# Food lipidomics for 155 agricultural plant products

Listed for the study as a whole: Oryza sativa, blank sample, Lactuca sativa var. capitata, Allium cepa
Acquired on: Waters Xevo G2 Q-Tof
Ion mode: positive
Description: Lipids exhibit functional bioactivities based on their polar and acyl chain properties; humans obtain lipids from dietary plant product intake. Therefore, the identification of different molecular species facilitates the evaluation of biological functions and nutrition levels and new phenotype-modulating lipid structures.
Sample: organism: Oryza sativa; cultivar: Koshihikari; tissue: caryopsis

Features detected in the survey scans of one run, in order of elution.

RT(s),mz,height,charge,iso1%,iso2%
100,209.119,1.1e3,-,-,-
100,246.170,9.4e2,-,-,-
100,391.275,6.4e2,-,-,-
101,609.226,8.1e2,-,-,-
101,269.140,8.0e2,-,-,-
101,405.256,6.3e2,-,-,-
101,640.288,1.2e3,-,-,-
102,199.136,1.2e3,-,-,-
102,121.123,9.3e2,-,-,-
102,267.151,7.2e2,-,-,-
102,271.157,7.1e2,-,-,-
102,403.244,6.4e2,-,-,-
103,199.171,8.2e2,-,-,-
103,146.980,8.6e2,-,-,-
103,239.127,8.2e2,-,-,-
103,215.130,7.5e2,-,-,-
103,283.152,7.4e2,-,-,-
104,538.348,1.5e3,-,-,-
104,199.167,9.5e2,-,-,-
105,304.174,1.1e3,-,-,-
105,295.222,8.1e2,-,-,-
105,115.077,6.6e2,-,-,-
105,169.123,6.4e2,-,-,-
105,227.200,6.3e2,-,-,-
106,190.961,1.2e3,-,-,-
106,185.122,8.0e2,-,-,-
106,237.152,7.3e2,-,-,-
106,257.138,6.9e2,-,-,-
106,253.178,6.8e2,-,-,-
106,185.086,6.4e2,-,-,-
107,171.102,1.2e3,-,-,-
107,260.146,9.2e2,-,-,-
107,261.243,8.9e2,-,-,-
107,211.169,7.8e2,-,-,-
107,211.099,6.5e2,-,-,-
107,171.158,6.2e2,-,-,-
107,328.290,6.0e2,-,-,-
109,335.201,1.4e3,-,-,-
109,246.167,9.0e2,-,-,-
110,298.257,1.0e3,-,-,-
110,622.379,9.8e2,-,-,-
110,139.048,9.8e2,-,-,-
110,201.113,9.4e2,-,-,-
110,253.181,8.2e2,-,-,-
110,215.133,8.2e2,-,-,-
110,302.199,8.1e2,-,-,-
110,526.425,6.4e2,-,-,-
110,221.157,6.3e2,-,-,-
110,213.150,1.1e3,-,-,-
110,246.136,8.7e2,-,-,-
110,269.176,7.7e2,-,-,-
110,274.167,7.5e2,-,-,-
110,243.124,6.6e2,-,-,-
111,269.131,1.1e3,-,-,-
111,193.119,8.3e2,-,-,-
111,101.061,7.4e2,-,-,-
111,245.144,6.3e2,-,-,-
111,253.137,6.0e2,-,-,-
111,286.310,1.3e3,-,-,-
111,255.162,8.5e2,-,-,-
111,193.148,6.6e2,-,-,-
112,677.375,1.6e3,-,-,-
112,251.186,8.5e2,-,-,-
113,672.415,1.6e3,-,-,-
113,225.144,1.3e3,-,-,-
113,171.105,9.9e2,-,-,-
114,554.389,1.8e3,-,-,-
114,171.149,1.1e3,-,-,-
114,151.097,9.1e2,-,-,-
115,146.984,7.3e2,-,-,-
116,355.294,1.1e3,-,-,-
116,185.118,1.0e3,-,-,-
116,239.136,6.5e2,-,-,-
117,171.102,1.0e3,-,-,-
117,274.165,7.8e2,-,-,-
117,269.169,7.3e2,-,-,-
117,283.158,6.3e2,-,-,-
118,283.262,7.8e2,-,-,-
118,139.046,7.6e2,-,-,-
118,482.403,7.2e2,-,-,-
118,273.173,6.9e2,-,-,-
119,526.409,5.9e2,-,-,-
120,269.248,1.4e3,-,-,-
120,255.116,6.1e2,-,-,-
121,205.089,1.3e3,-,-,-
121,170.133,1.1e3,-,-,-
121,698.437,9.7e2,-,-,-
121,245.138,7.4e2,-,-,-
121,614.485,6.0e2,-,-,-
121,545.334,1.8e3,-,-,-
121,303.253,1.4e3,-,-,-
121,285.243,9.5e2,-,-,-
121,195.105,8.0e2,-,-,-
121,255.228,7.8e2,-,-,-
121,179.108,6.7e2,-,-,-
122,255.159,1.1e3,-,-,-
122,113.063,7.0e2,-,-,-
122,285.168,6.6e2,-,-,-
122,498.335,6.5e2,-,-,-
122,271.154,6.3e2,-,-,-
122,199.170,6.0e2,-,-,-
122,375.251,1.0e3,-,-,-
122,520.334,6.9e2,-,-,-
122,526.434,6.0e2,-,-,-
123,188.959,1.8e3,-,-,-
123,123.118,9.5e2,-,-,-
123,193.144,8.4e2,-,-,-
123,603.336,7.3e2,-,-,-
124,251.187,8.2e2,-,-,-
124,251.165,7.7e2,-,-,-
124,262.168,7.5e2,-,-,-
124,223.134,7.2e2,-,-,-
124,241.148,6.3e2,-,-,-
124,229.107,6.3e2,-,-,-
124,127.113,6.0e2,-,-,-
124,211.134,1.9e3,-,-,-
124,263.235,1.4e3,-,-,-
124,267.151,9.2e2,-,-,-
124,290.159,7.9e2,-,-,-
124,199.099,6.8e2,-,-,-
125,167.108,1.1e3,-,-,-
125,215.127,9.1e2,-,-,-
125,438.381,7.9e2,-,-,-
125,187.102,6.1e2,-,-,-
125,227.128,1.9e3,-,-,-
125,321.239,1.2e3,-,-,-
125,197.157,6.0e2,-,-,-
126,239.130,6.4e2,-,-,-
126,316.285,6.1e2,-,-,-
127,401.291,9.9e2,-,-,-
127,181.086,7.9e2,-,-,-
127,211.102,6.5e2,-,-,-
127,346.272,1.4e3,-,-,-
127,139.049,1.3e3,-,-,-
127,209.121,1.2e3,-,-,-
127,255.156,9.9e2,-,-,-
127,271.160,9.4e2,-,-,-
127,253.147,7.6e2,-,-,-
127,181.125,6.2e2,-,-,-
127,275.259,6.0e2,-,-,-
128,269.248,1.0e3,-,-,-
128,113.064,6.4e2,-,-,-
128,239.165,6.0e2,-,-,-
129,229.146,1.5e3,-,-,-
129,237.151,8.7e2,-,-,-
129,366.297,1.5e3,-,-,-
129,331.285,7.0e2,-,-,-
130,255.231,1.7e3,-,-,-
130,271.155,8.4e2,-,-,-
130,267.154,6.3e2,-,-,-
130,353.324,6.2e2,-,-,-
130,271.189,6.1e2,-,-,-
131,185.120,9.3e2,-,-,-
131,193.150,6.7e2,-,-,-
131,241.150,6.4e2,-,-,-
131,262.163,8.7e2,-,-,-
131,179.072,7.6e2,-,-,-
131,184.074,6.6e2,-,-,-
132,391.287,1.1e3,-,-,-
132,383.305,1.1e3,-,-,-
132,141.093,7.9e2,-,-,-
132,353.331,1.6e3,-,-,-
132,228.198,1.5e3,-,-,-
132,179.110,8.4e2,-,-,-
132,195.119,7.4e2,-,-,-
132,346.286,6.9e2,-,-,-
133,155.102,9.5e2,-,-,-
133,244.153,9.1e2,-,-,-
133,280.155,6.5e2,-,-,-
133,197.155,6.4e2,-,-,-
133,182.191,6.1e2,-,-,-
134,253.177,9.3e2,-,-,-
134,211.097,8.1e2,-,-,-
134,389.260,7.5e2,-,-,-
134,274.150,6.5e2,-,-,-
135,213.111,1.3e3,-,-,-
135,229.140,1.3e3,-,-,-
135,269.176,9.2e2,-,-,-
135,190.961,1.0e3,-,-,-
136,536.376,1.6e3,-,-,-
136,229.149,1.1e3,-,-,-
136,255.131,7.7e2,-,-,-
136,541.333,1.8e3,-,-,-
136,199.098,9.0e2,-,-,-
136,213.151,7.5e2,-,-,-
137,356.287,1.6e3,-,-,-
137,197.118,1.3e3,-,-,-
137,256.266,8.4e2,-,-,-
137,115.076,1.0e3,-,-,-
137,353.343,1.0e3,-,-,-
137,281.240,1.0e3,-,-,-
137,199.172,7.4e2,-,-,-
137,355.368,7.1e2,-,-,-
137,190.957,1.5e3,-,-,-
137,361.292,1.0e3,-,-,-
137,357.303,8.2e2,-,-,-
137,234.131,6.3e2,-,-,-
137,211.094,6.2e2,-,-,-
138,255.233,7.6e2,-,-,-
138,127.076,7.3e2,-,-,-
